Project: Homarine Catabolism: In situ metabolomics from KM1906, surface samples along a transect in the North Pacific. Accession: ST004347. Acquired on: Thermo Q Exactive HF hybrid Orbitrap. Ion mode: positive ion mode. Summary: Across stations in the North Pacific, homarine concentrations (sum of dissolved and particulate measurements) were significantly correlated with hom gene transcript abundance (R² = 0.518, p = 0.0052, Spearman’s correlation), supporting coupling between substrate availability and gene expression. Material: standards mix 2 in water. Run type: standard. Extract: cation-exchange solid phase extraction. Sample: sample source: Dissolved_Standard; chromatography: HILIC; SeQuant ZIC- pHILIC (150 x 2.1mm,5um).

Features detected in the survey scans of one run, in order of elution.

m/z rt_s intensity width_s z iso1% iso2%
273.073 545 2.9e4 16 - - -
97.051 545 2.8e4 14 - - -
106.065 545 2.2e4 14 - - -
252.144 546 7.8e4 17 - - -
96.056 546 5.0e4 13 - - -
235.118 546 4.1e4 8 - - -
226.053 546 3.5e4 35 - - -
120.056 546 3.2e4 16 - - -
211.058 546 3.2e4 23 - - -
176.128 546 2.7e4 18 - - -
128.071 546 2.6e4 25 - - -
108.045 546 2.5e4 20 - - -
148.112 546 2.4e4 23 - - -
69.045 547 3.0e4 24 - - -
107.071 547 2.2e4 31 - - -
142.004 547 2.2e4 28 - - -
131.070 548 1.4e5 16 - - -
161.096 548 4.1e4 30 - - -
172.097 548 2.5e4 30 - - -
234.134 549 3.8e4 27 - - -
227.238 549 2.7e4 17 - - -
110.035 550 5.2e4 19 - - -
266.061 550 2.6e4 23 - - -
85.077 550 2.6e4 31 - - -
172.133 550 2.5e4 20 - - -
403.065 550 2.5e4 7 - - -
362.984 550 2.5e4 27 - - -
153.054 551 1.1e5 22 - - -
116.071 551 8.1e4 29 - - -
568.194 551 3.8e4 10 - - -
296.170 551 3.2e4 19 - - -
95.086 551 2.7e4 31 - - -
527.171 552 1.4e5 20 1 28 -
350.044 552 6.3e4 15 - - -
153.041 552 5.6e4 18 - - -
348.111 552 5.5e4 14 - - -
387.162 552 4.6e4 22 - - -
125.090 552 3.5e4 33 - - -
329.066 552 3.4e4 16 - - -
84.057 552 2.6e4 20 - - -
340.348 552 2.4e4 11 - - -
404.099 552 2.3e4 13 - - -
359.988 552 2.2e4 19 - - -
91.051 552 2.2e4 12 - - -
136.034 552 2.1e4 9 - - -
136.043 553 1.6e5 25 - - -
89.071 553 4.5e4 40 - - -
223.096 553 2.6e4 27 - - -
132.077 553 2.4e4 20 - - -
127.087 553 2.4e4 22 - - -
539.151 553 2.2e4 14 - - -
329.157 553 8.5e4 19 - - -
342.152 553 3.2e4 15 - - -
391.058 553 2.3e4 9 - - -
214.984 553 2.2e4 31 - - -
135.030 554 1.6e5 20 - - -
567.191 554 1.6e5 14 - - -
611.155 554 8.1e4 12 - - -
412.045 554 3.8e4 14 - - -
633.136 554 3.4e4 13 - - -
495.187 554 3.1e4 14 - - -
549.153 554 2.8e4 14 - - -
369.089 554 2.8e4 15 - - -
90.038 554 2.7e4 13 - - -
191.164 554 2.6e4 16 - - -
344.037 554 2.4e4 13 - - -
151.097 554 2.0e4 7 - - -
308.086 555 8.0e4 15 - - -
517.169 555 5.9e4 13 - - -
556.062 555 2.9e4 14 - - -
230.248 555 2.8e4 24 - - -
578.043 555 2.7e4 15 - - -
216.067 555 2.6e4 5 - - -
199.054 555 2.5e4 11 - - -
256.165 555 2.3e4 30 - - -
141.051 555 2.2e4 29 - - -
467.119 556 4.9e4 24 - - -
210.196 556 3.3e4 17 - - -
193.002 556 3.3e4 32 - - -
176.093 556 2.0e4 28 - - -
162.929 557 2.8e4 15 - - -
105.045 558 3.9e4 22 - - -
178.986 558 3.2e4 31 - - -
335.978 558 3.0e4 20 - - -
199.169 558 2.6e4 33 - - -
211.094 558 2.4e4 18 - - -
357.188 558 2.4e4 15 - - -
217.986 558 2.0e4 11 - - -
96.958 558 2.0e4 17 - - -
204.053 559 9.1e4 18 - - -
217.107 559 5.1e4 36 - - -
186.953 559 2.8e4 24 - - -
203.175 559 2.4e4 11 - - -
474.894 559 2.3e4 6 - - -
218.936 560 7.0e4 19 - - -
172.153 560 4.0e4 32 - - -
324.053 560 3.8e4 19 - - -
190.126 560 3.3e4 19 - - -
63.064 560 2.9e4 16 - - -
536.166 560 2.8e4 33 - - -
